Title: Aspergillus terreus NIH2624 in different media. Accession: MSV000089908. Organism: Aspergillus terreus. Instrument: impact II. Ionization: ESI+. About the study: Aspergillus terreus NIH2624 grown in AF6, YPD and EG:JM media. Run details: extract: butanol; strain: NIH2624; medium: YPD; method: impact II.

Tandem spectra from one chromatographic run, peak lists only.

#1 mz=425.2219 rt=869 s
131.9251 (550), 137.1009 (603), 141.9536 (676), 169.9964 (999), 172.8565 (778), 184.0135 (736), 186.0175 (494), 212.0444 (550), 224.0347 (673), 246.8581 (603)

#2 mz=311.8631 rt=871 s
185.8889 (697), 232.7666 (628), 248.8307 (536), 265.8577 (850), 277.2129 (999), 279.2281 (701), 283.8678 (899), 293.2085 (659), 293.8633 (731), 295.2229 (736)

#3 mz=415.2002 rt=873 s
227.1717 (487), 255.0963 (617), 271.1496 (999), 272.0562 (520), 310.1581 (988), 311.1587 (572), 338.1895 (523), 388.2079 (505), 412.3217 (505), 413.2666 (576)

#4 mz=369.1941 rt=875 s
190.8672 (538), 201.8580 (526), 207.8384 (335), 225.8354 (362), 235.8324 (639), 244.7883 (999), 253.9951 (594), 262.8008 (526), 268.2602 (857), 272.7948 (521)

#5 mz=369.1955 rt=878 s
129.0480 (552), 169.9961 (738), 174.9465 (513), 215.9725 (999), 244.7901 (566), 253.9946 (691), 260.8754 (534), 268.2610 (745), 282.8614 (952), 283.8678 (585)

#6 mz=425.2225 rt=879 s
141.9531 (159), 169.9957 (198), 184.0122 (176), 233.1718 (504), 240.0778 (134), 266.1664 (228), 310.1560 (999), 311.1630 (179), 369.1945 (185), 405.2195 (144)

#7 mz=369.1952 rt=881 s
172.8576 (846), 185.8889 (553), 236.8551 (636), 244.7888 (743), 248.8296 (565), 253.9952 (999), 262.7973 (578), 268.2620 (570), 280.8111 (925), 306.7569 (553)

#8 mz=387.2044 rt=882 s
128.9799 (165), 144.9508 (236), 149.0180 (999), 149.9348 (206), 170.8622 (163), 172.9842 (156), 173.9785 (194), 182.0228 (165), 205.9823 (161), 268.8019 (189)

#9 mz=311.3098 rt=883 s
172.8567 (330), 185.8886 (999), 221.9115 (297), 224.8295 (639), 232.7677 (474), 242.8388 (428), 254.8644 (401), 256.2600 (443), 265.8568 (273), 283.8669 (351)

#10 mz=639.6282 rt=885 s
119.0292 (412), 127.0877 (340), 133.0432 (332), 259.2405 (322), 295.2770 (438), 309.2939 (448), 311.3095 (953), 312.3110 (458), 329.3210 (999), 330.3250 (476)

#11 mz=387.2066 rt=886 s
144.9525 (159), 149.0178 (999), 207.0300 (157), 208.8597 (137), 218.8623 (157), 239.8341 (149), 244.7880 (290), 255.8312 (150), 264.8634 (165), 280.8090 (201)

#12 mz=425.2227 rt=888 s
131.9254 (627), 133.0442 (527), 137.1018 (537), 141.9655 (679), 155.9807 (876), 169.0132 (427), 169.9972 (999), 184.0140 (576), 188.0082 (453), 226.0474 (417)

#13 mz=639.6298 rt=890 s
133.0442 (288), 157.1346 (405), 171.1508 (332), 213.1983 (353), 311.3114 (999), 318.7900 (332), 329.3220 (618), 330.3228 (869), 472.1394 (356), 605.4272 (319)

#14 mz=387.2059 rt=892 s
147.0600 (456), 149.0177 (722), 167.0285 (999), 310.0562 (440), 310.1569 (817), 310.9017 (422), 330.8492 (366), 343.8865 (401), 347.8150 (377), 371.2278 (398)

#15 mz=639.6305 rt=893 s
119.0286 (437), 133.0439 (265), 310.1564 (221), 311.1637 (198), 311.3099 (999), 312.3109 (192), 329.3216 (952), 507.3173 (216), 605.4257 (287), 639.6270 (277)

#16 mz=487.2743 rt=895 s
215.9720 (363), 310.1549 (527), 369.7571 (324), 424.1564 (554), 431.8159 (327), 443.2327 (999), 443.7574 (455), 444.2372 (866), 447.1722 (503), 465.1830 (544)

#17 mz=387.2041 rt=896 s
129.0494 (259), 149.0176 (999), 167.0280 (480), 173.9807 (229), 241.1763 (229), 259.1870 (208), 309.8463 (199), 310.1585 (172), 346.0380 (201), 371.2266 (398)

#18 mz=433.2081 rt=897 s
233.1718 (245), 266.1667 (175), 310.1566 (999), 338.1886 (178), 356.1632 (163), 356.1986 (206), 397.1902 (507), 397.2270 (187), 415.2009 (441), 415.2384 (196)

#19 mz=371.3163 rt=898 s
198.0300 (444), 215.9727 (633), 226.0596 (516), 227.1232 (999), 240.0777 (381), 253.9942 (890), 254.0918 (329), 310.1550 (381), 311.8641 (335), 368.3868 (398)

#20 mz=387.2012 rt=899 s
149.0177 (999), 167.0287 (108), 210.8316 (142), 214.0442 (114), 242.0405 (94), 285.8627 (112), 293.0142 (109), 296.8923 (117), 312.8995 (125), 335.1870 (104)

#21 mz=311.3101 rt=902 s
164.8682 (359), 168.8630 (418), 173.8664 (265), 185.8888 (999), 190.9275 (269), 195.8014 (393), 200.8639 (562), 203.8990 (512), 221.9115 (306), 256.2610 (659)

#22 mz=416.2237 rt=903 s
149.0178 (623), 183.0288 (359), 211.1395 (403), 271.1530 (659), 309.1711 (529), 310.1563 (999), 362.8201 (403), 369.1941 (456), 387.2041 (390), 413.2642 (387)

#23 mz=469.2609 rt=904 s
141.9535 (782), 142.0019 (375), 169.9976 (999), 184.0130 (489), 212.0450 (747), 240.0774 (486), 252.1492 (384), 294.1956 (404), 311.1622 (574), 338.1889 (542)

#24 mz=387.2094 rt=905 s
148.9277 (201), 149.0191 (999), 161.9803 (206), 179.8764 (211), 218.0472 (203), 219.8703 (283), 237.8324 (291), 254.8058 (190), 262.7987 (209), 266.8617 (203)

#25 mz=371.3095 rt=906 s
184.0149 (324), 212.0452 (526), 215.9732 (528), 226.0603 (458), 227.1248 (612), 240.0775 (569), 253.9958 (999), 254.0946 (646), 268.1068 (310), 368.3870 (299)

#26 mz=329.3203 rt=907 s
244.7914 (999), 245.8038 (221), 246.8588 (245), 254.8654 (267), 262.8018 (252), 272.8772 (348), 285.2782 (992), 286.2794 (205), 290.8580 (352), 312.8263 (326)

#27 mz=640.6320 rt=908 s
311.3098 (170), 312.3121 (77), 329.3221 (208), 371.3139 (38), 405.3197 (58), 507.3203 (132), 509.3173 (57), 605.4299 (114), 606.4312 (65), 640.6329 (999)

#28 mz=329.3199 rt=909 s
141.9527 (577), 172.8564 (999), 185.8890 (533), 189.8628 (494), 193.8301 (588), 209.8286 (533), 217.8500 (483), 231.8269 (672), 235.8320 (799), 277.8351 (627)

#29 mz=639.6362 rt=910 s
133.0449 (24), 311.3115 (93), 329.3247 (60), 405.3212 (21), 507.3178 (38), 508.3225 (26), 525.3296 (26), 605.4287 (96), 606.4312 (40), 639.6301 (999)

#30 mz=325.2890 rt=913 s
162.8279 (715), 172.8569 (999), 180.8386 (501), 190.8346 (486), 200.8654 (460), 225.8372 (326), 242.7954 (433), 279.0909 (537), 280.0909 (385), 284.2932 (353)

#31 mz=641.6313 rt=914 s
311.3115 (145), 312.3147 (35), 329.3191 (104), 387.3083 (30), 405.3185 (23), 507.3175 (46), 605.4273 (39), 606.4274 (36), 639.6304 (999), 641.6344 (153)

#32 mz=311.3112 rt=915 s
162.8279 (550), 164.8676 (614), 165.8681 (546), 170.8607 (485), 173.8639 (433), 185.8896 (490), 210.8740 (433), 224.8270 (470), 250.8978 (590), 256.2595 (999)

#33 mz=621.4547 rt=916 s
371.1010 (392), 448.0825 (254), 507.3212 (481), 531.8249 (260), 557.0708 (248), 559.8441 (267), 580.8187 (273), 605.4302 (999), 606.4259 (775), 607.4256 (273)

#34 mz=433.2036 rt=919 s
169.9964 (183), 212.0452 (316), 233.1727 (299), 254.0931 (262), 266.1674 (281), 268.1082 (175), 282.1267 (177), 310.1559 (999), 356.1632 (173), 356.1987 (224)

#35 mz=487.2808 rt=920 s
201.8609 (826), 211.1412 (901), 225.0386 (999), 240.0777 (468), 242.0434 (757), 262.0231 (531), 295.9785 (445), 310.1549 (537), 338.1867 (843), 363.7838 (514)

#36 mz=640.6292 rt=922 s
133.0441 (74), 311.3091 (187), 312.3145 (93), 329.3225 (258), 371.3150 (58), 385.3274 (85), 507.3187 (129), 508.3184 (72), 605.4297 (125), 640.6326 (999)

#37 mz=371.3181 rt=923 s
155.9805 (638), 169.9981 (334), 174.9451 (256), 184.0122 (285), 215.9717 (500), 226.0611 (287), 240.0762 (376), 253.9951 (999), 255.8300 (268), 368.3834 (260)

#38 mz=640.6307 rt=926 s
311.3101 (270), 312.3128 (68), 329.3200 (196), 371.3156 (55), 507.3195 (112), 508.3180 (79), 509.3172 (62), 605.4261 (212), 606.4279 (74), 640.6324 (999)

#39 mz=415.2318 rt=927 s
271.1501 (999), 283.8922 (339), 310.1568 (625), 311.1587 (438), 312.1718 (545), 335.1864 (336), 336.1688 (308), 338.1879 (633), 373.1887 (394), 388.2056 (476)

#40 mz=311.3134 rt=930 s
155.0421 (247), 182.0925 (361), 184.8787 (236), 208.9379 (270), 254.8662 (762), 255.8644 (292), 256.2609 (999), 261.2211 (249), 265.8578 (376), 283.8678 (328)

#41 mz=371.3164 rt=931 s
165.0856 (539), 212.0440 (381), 215.9718 (477), 226.0623 (340), 227.1236 (409), 240.0745 (367), 251.8859 (303), 253.9942 (999), 257.8223 (416), 327.2060 (268)

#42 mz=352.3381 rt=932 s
111.1150 (672), 124.1136 (581), 172.8576 (826), 185.1488 (681), 206.1133 (799), 215.9673 (618), 227.1970 (999), 242.7944 (999), 275.0208 (590), 336.1938 (663)

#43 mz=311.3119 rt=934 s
164.8660 (245), 172.8561 (382), 181.8706 (317), 204.8336 (242), 209.8443 (256), 221.9544 (235), 256.2588 (999), 257.2646 (293), 267.1286 (317), 275.2305 (245)

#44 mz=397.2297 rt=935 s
141.9528 (443), 184.0129 (309), 254.0921 (382), 268.1092 (334), 310.1569 (999), 311.1642 (382), 313.1626 (361), 335.1900 (346), 355.1815 (250), 356.0681 (316)

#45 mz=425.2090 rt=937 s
310.1575 (999), 311.1609 (205), 336.1725 (179), 338.1904 (245), 346.1333 (194), 387.1638 (241), 387.2039 (172), 388.1653 (186), 405.1728 (433), 406.1773 (188)

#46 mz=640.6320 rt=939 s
211.1392 (42), 311.3111 (146), 312.3148 (79), 329.3221 (134), 372.3165 (48), 405.3236 (44), 507.3149 (76), 605.4313 (140), 606.4311 (125), 640.6329 (999)

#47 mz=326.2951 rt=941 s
149.9353 (329), 162.8284 (409), 190.8362 (259), 190.8694 (303), 198.8505 (274), 207.9204 (252), 246.8730 (278), 247.8804 (259), 279.0899 (999), 323.2201 (310)

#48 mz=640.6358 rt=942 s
311.3087 (239), 312.3131 (78), 329.3206 (154), 371.3133 (103), 387.3097 (58), 507.3177 (106), 508.3181 (68), 605.4285 (94), 606.4246 (89), 640.6329 (999)

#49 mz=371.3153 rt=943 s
145.0583 (830), 192.9597 (543), 202.9516 (549), 210.0047 (999), 215.9724 (666), 235.8273 (502), 253.9940 (789), 260.8433 (532), 306.8217 (473), 335.1883 (497)

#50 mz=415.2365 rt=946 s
149.0176 (999), 154.9992 (414), 155.9816 (399), 162.9838 (363), 169.9971 (706), 173.8584 (394), 177.9257 (379), 254.9217 (474), 259.7977 (484), 372.1755 (449)

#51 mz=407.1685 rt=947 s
212.0456 (225), 240.0777 (373), 254.0934 (407), 268.1091 (341), 310.1575 (692), 328.1669 (999), 346.1761 (467), 364.1896 (332), 369.1942 (770), 387.2043 (876)

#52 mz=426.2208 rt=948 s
169.9971 (367), 184.0122 (338), 198.0292 (221), 204.9681 (181), 210.1020 (185), 239.1438 (251), 268.1090 (181), 310.1562 (999), 343.1944 (225), 364.1451 (201)

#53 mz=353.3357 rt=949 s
127.0881 (60), 199.1832 (54), 213.1990 (52), 227.2153 (54), 241.2315 (82), 309.2948 (64), 311.3110 (991), 312.3134 (335), 329.3217 (999), 330.3245 (273)

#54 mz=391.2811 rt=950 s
149.0177 (999), 150.0208 (179), 158.9918 (122), 172.9460 (89), 201.8593 (100), 227.1938 (93), 287.8048 (96), 309.1499 (233), 311.1649 (140), 330.1783 (88)

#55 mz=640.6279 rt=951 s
311.3121 (246), 329.3224 (178), 330.3235 (54), 371.3136 (43), 385.3310 (48), 387.3109 (68), 507.3184 (84), 605.4255 (110), 606.4251 (51), 640.6335 (999)

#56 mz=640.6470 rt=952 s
133.0450 (150), 311.3106 (984), 312.3136 (274), 329.3213 (999), 330.3260 (291), 371.3155 (250), 387.3106 (178), 507.3171 (164), 508.3242 (134), 605.4285 (292)

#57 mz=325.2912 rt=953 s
183.0961 (173), 238.0243 (177), 242.7971 (296), 244.7922 (186), 260.8065 (171), 279.0918 (333), 283.8253 (310), 285.2760 (999), 286.2771 (190), 325.2898 (409)

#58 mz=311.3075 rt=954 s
155.8515 (266), 156.9633 (254), 159.9066 (258), 168.8631 (349), 183.8769 (373), 184.8553 (377), 190.9124 (254), 201.8530 (309), 228.0892 (345), 256.2592 (999)

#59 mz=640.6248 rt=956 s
119.0296 (255), 133.0430 (345), 135.0226 (181), 149.0410 (218), 311.3112 (832), 312.3108 (287), 329.3204 (999), 330.3261 (218), 347.3362 (144), 507.3170 (209)

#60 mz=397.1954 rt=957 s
141.9515 (426), 160.9840 (448), 169.9969 (999), 188.0083 (318), 223.8675 (370), 227.1946 (318), 239.0720 (344), 296.1316 (374), 297.7773 (370), 302.0419 (311)

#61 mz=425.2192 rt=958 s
240.0780 (177), 282.2752 (168), 294.1971 (175), 310.1572 (999), 311.1589 (216), 338.1855 (341), 339.1925 (168), 343.1921 (167), 387.1615 (310), 405.1766 (275)

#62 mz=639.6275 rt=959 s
127.0872 (401), 133.0436 (346), 149.0390 (533), 171.1517 (293), 255.2468 (311), 310.1547 (269), 311.3081 (999), 313.2904 (390), 329.3225 (899), 330.3253 (276)

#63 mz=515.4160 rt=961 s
211.1388 (611), 216.9744 (422), 217.9707 (999), 257.9544 (528), 309.1487 (388), 379.7827 (419), 388.1642 (305), 446.1033 (324), 455.0789 (441), 473.0919 (652)

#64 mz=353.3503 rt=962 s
171.1506 (177), 185.1652 (166), 213.1991 (170), 227.1970 (169), 227.2143 (192), 309.2932 (182), 311.3109 (999), 312.3155 (293), 329.3203 (801), 330.3233 (324)

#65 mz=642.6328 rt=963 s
311.3110 (108), 312.3130 (61), 313.2904 (28), 329.3217 (156), 405.3179 (31), 605.4305 (29), 606.4260 (28), 639.6299 (999), 640.6328 (569), 642.6339 (51)

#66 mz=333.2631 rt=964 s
151.0907 (999), 229.2093 (795), 239.2324 (915), 252.8708 (781), 289.1979 (753), 295.1917 (739), 295.8945 (774), 313.2690 (900), 319.2805 (802), 331.2230 (936)

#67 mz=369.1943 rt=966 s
129.0485 (303), 212.0447 (378), 215.9713 (623), 226.0636 (376), 227.1235 (999), 228.1261 (274), 240.0766 (541), 253.9963 (539), 254.9992 (270), 328.1654 (274)

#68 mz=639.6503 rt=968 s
310.1570 (224), 311.3106 (849), 312.3161 (251), 329.3188 (999), 330.3265 (243), 371.3120 (301), 387.3134 (291), 507.3177 (665), 605.4294 (546), 606.4277 (479)

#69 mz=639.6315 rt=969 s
127.0876 (239), 133.0448 (389), 149.0399 (228), 157.1355 (187), 241.2306 (172), 259.2403 (209), 311.3106 (999), 312.3138 (166), 329.3212 (905), 639.6295 (244)

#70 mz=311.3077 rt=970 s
237.2208 (218), 252.2017 (195), 254.8660 (454), 256.2605 (999), 256.8627 (195), 260.0650 (238), 272.8755 (276), 278.2184 (246), 279.2274 (210), 280.9644 (228)

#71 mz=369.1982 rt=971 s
129.0495 (235), 165.0862 (305), 198.0276 (376), 215.9746 (430), 227.1234 (999), 240.0769 (398), 253.9937 (280), 268.1121 (224), 328.0683 (269), 346.0807 (206)

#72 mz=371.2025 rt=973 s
165.0852 (265), 226.0595 (393), 227.1235 (999), 240.0765 (699), 253.9944 (626), 254.0930 (363), 268.1088 (263), 310.1602 (198), 328.0692 (326), 368.3854 (223)

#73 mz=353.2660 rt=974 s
127.0876 (46), 199.1827 (49), 227.2152 (46), 241.2309 (79), 309.2944 (70), 311.3105 (999), 312.3130 (251), 313.3130 (49), 329.3219 (815), 330.3245 (237)

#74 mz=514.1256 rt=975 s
215.9734 (999), 216.9752 (189), 217.9723 (108), 329.2115 (108), 416.2189 (78), 453.7886 (83), 455.0832 (99), 456.7605 (75), 470.1985 (75), 473.0927 (129)

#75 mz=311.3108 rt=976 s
169.8625 (437), 184.8565 (443), 198.8714 (610), 209.8696 (448), 210.8731 (443), 228.9379 (454), 233.8380 (519), 237.8756 (481), 237.8950 (405), 256.2599 (999)

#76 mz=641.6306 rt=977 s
133.0431 (35), 311.3105 (93), 329.3205 (55), 330.3277 (35), 405.3196 (33), 507.3173 (56), 605.4280 (64), 606.4277 (44), 639.6297 (999), 641.6337 (151)

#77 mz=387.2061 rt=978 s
149.0179 (999), 167.0281 (222), 211.1391 (145), 241.1765 (206), 259.1890 (198), 266.1651 (120), 283.8885 (109), 301.0363 (111), 303.0392 (121), 310.1575 (143)

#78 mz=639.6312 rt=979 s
311.3109 (78), 312.3120 (36), 329.3208 (91), 331.3001 (28), 387.3092 (22), 507.3183 (49), 605.4286 (66), 606.4322 (39), 607.4294 (32), 639.6302 (999)

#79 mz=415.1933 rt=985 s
211.1382 (545), 271.1526 (999), 309.1731 (335), 310.1561 (910), 313.2043 (345), 333.9059 (345), 369.1910 (355), 373.1967 (371), 388.2110 (467), 397.2948 (345)

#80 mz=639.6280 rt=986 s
133.0437 (24), 311.3096 (81), 329.3212 (59), 371.3137 (47), 507.3194 (41), 508.3146 (17), 605.4282 (35), 606.4285 (34), 607.4271 (19), 639.6301 (999)

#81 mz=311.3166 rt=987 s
185.8896 (335), 200.1588 (292), 208.9409 (258), 219.8944 (298), 223.8470 (265), 254.8634 (999), 256.2600 (919), 272.8773 (345), 279.2278 (389), 306.0251 (255)

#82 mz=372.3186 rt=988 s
129.0486 (365), 202.9534 (221), 226.0628 (230), 227.1236 (999), 242.8210 (321), 253.9943 (437), 254.0951 (351), 263.0150 (269), 309.8314 (263), 341.3058 (238)

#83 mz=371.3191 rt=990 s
165.0856 (739), 184.0120 (393), 194.1144 (248), 212.0457 (418), 226.0581 (237), 227.1235 (999), 253.9951 (689), 267.1014 (246), 291.8025 (257), 368.3899 (457)

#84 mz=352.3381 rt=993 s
113.0730 (314), 142.0008 (333), 171.1526 (296), 173.8576 (301), 212.9618 (324), 224.0648 (541), 227.1962 (999), 266.0345 (319), 280.1307 (532), 336.1961 (462)

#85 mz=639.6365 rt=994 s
311.3109 (70), 312.3132 (13), 329.3225 (95), 330.3252 (27), 371.3144 (15), 403.3399 (16), 507.3179 (54), 605.4297 (63), 606.4269 (29), 639.6303 (999)

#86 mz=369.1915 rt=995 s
147.0608 (146), 198.0299 (236), 212.0448 (186), 215.9735 (306), 226.0607 (223), 227.1236 (999), 240.0762 (169), 251.9968 (163), 253.9961 (481), 355.1860 (141)

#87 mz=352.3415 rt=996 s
149.9353 (528), 152.9952 (565), 162.9648 (594), 172.1541 (608), 172.8563 (898), 187.9667 (673), 211.1395 (999), 227.1953 (695), 249.8602 (485), 278.8907 (514)

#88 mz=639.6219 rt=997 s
133.0437 (26), 311.3103 (97), 312.3135 (18), 329.3225 (42), 330.3197 (30), 371.3156 (18), 507.3152 (63), 605.4290 (30), 606.4309 (26), 639.6305 (999)

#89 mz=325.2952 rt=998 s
146.0684 (155), 149.0668 (164), 199.0245 (200), 201.0408 (513), 213.8934 (216), 215.9389 (200), 217.8561 (382), 235.8680 (218), 279.0915 (999), 281.0952 (162)

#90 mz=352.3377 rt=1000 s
127.0878 (916), 130.0432 (452), 136.0561 (465), 142.1052 (465), 143.1202 (872), 143.9441 (490), 151.1429 (503), 168.9454 (465), 219.9714 (802), 227.1980 (999)

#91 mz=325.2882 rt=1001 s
183.0970 (655), 246.8588 (183), 260.8091 (190), 261.8127 (190), 267.2638 (393), 279.0909 (999), 282.2747 (279), 284.8278 (169), 285.2762 (854), 325.2906 (637)

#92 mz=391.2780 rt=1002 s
149.0176 (999), 167.0288 (557), 169.9971 (129), 195.1191 (186), 241.1756 (169), 310.1573 (144), 311.1657 (576), 313.1694 (129), 329.1770 (237), 331.1781 (122)

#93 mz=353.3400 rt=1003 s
127.0875 (218), 185.1679 (181), 217.1936 (180), 227.2156 (271), 241.2301 (197), 309.2953 (224), 311.3105 (999), 312.3130 (223), 329.3210 (970), 330.3236 (338)

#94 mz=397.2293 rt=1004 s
141.9662 (999), 155.9825 (452), 168.0188 (489), 169.9962 (983), 173.0039 (547), 185.8795 (505), 231.0626 (452), 235.0368 (562), 279.2143 (458), 311.1637 (500)

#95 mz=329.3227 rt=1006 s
174.9869 (372), 244.7920 (290), 282.2779 (307), 285.2756 (999), 285.8203 (233), 286.2783 (333), 311.3122 (340), 325.2913 (350), 326.2918 (414), 329.3222 (391)

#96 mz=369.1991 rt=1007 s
129.0480 (221), 165.0855 (339), 212.0466 (176), 226.0623 (284), 227.1240 (999), 228.1251 (233), 240.0784 (190), 253.9948 (515), 311.8424 (176), 328.1683 (254)

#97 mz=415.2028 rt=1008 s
149.0182 (828), 212.1425 (519), 271.1524 (922), 275.1615 (546), 295.1901 (568), 296.1394 (508), 335.1895 (601), 373.1891 (999), 387.2061 (701), 388.2079 (878)

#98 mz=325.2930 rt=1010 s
174.9877 (349), 183.0967 (292), 242.7954 (242), 279.0910 (474), 280.0952 (205), 283.8246 (181), 285.2767 (742), 286.2789 (207), 289.1975 (202), 325.2896 (999)

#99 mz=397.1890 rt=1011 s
141.9528 (348), 169.9984 (315), 184.0127 (263), 185.0170 (228), 240.0767 (359), 254.0917 (342), 308.1449 (294), 310.1561 (999), 311.1614 (655), 313.1674 (352)

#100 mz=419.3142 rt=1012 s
149.0173 (634), 211.1400 (999), 247.9090 (427), 278.9886 (352), 289.8373 (392), 295.1916 (559), 335.1870 (625), 339.1970 (849), 357.2057 (471), 375.2173 (431)

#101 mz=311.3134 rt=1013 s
121.0954 (169), 223.8448 (174), 244.8415 (208), 249.8618 (178), 254.8656 (523), 255.8638 (214), 255.9059 (212), 256.2611 (999), 272.8809 (309), 275.1961 (249)

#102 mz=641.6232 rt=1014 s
133.0436 (62), 311.3107 (433), 312.3144 (89), 329.3213 (377), 330.3260 (120), 387.3123 (53), 405.3212 (71), 508.3210 (76), 605.4304 (130), 639.6307 (999)

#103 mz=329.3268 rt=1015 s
174.9873 (736), 183.0970 (599), 244.7906 (501), 246.8571 (524), 267.2699 (670), 272.8752 (527), 285.2781 (999), 311.3106 (563), 313.2711 (618), 326.2913 (742)

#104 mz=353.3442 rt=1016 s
199.1831 (59), 213.1993 (63), 227.2148 (56), 241.2318 (52), 309.2943 (63), 311.3109 (999), 312.3131 (246), 329.3218 (867), 330.3244 (233), 353.3405 (127)

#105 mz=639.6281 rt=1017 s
311.3103 (131), 329.3230 (68), 371.3147 (37), 387.3097 (22), 405.3208 (21), 507.3177 (60), 508.3197 (32), 605.4277 (79), 606.4280 (46), 639.6309 (999)

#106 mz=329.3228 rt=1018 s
169.9967 (632), 246.8601 (487), 255.2299 (569), 255.8660 (621), 262.8028 (849), 266.8802 (513), 270.2761 (575), 282.2774 (497), 285.2742 (999), 286.2810 (611)

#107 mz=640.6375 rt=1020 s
133.0437 (28), 311.3100 (154), 329.3217 (173), 387.3109 (41), 405.3207 (60), 507.3168 (63), 605.4257 (90), 606.4270 (78), 607.4261 (39), 640.6329 (999)

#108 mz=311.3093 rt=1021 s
142.9607 (503), 154.0020 (587), 168.8613 (643), 170.8607 (615), 184.8577 (510), 187.1441 (705), 190.8667 (636), 203.1721 (552), 212.8638 (587), 256.2603 (999)

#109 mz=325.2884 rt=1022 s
149.0168 (211), 151.1061 (162), 172.8591 (157), 187.8682 (175), 208.8315 (146), 260.8057 (213), 264.0022 (122), 270.2786 (182), 279.0894 (999), 280.0928 (387)
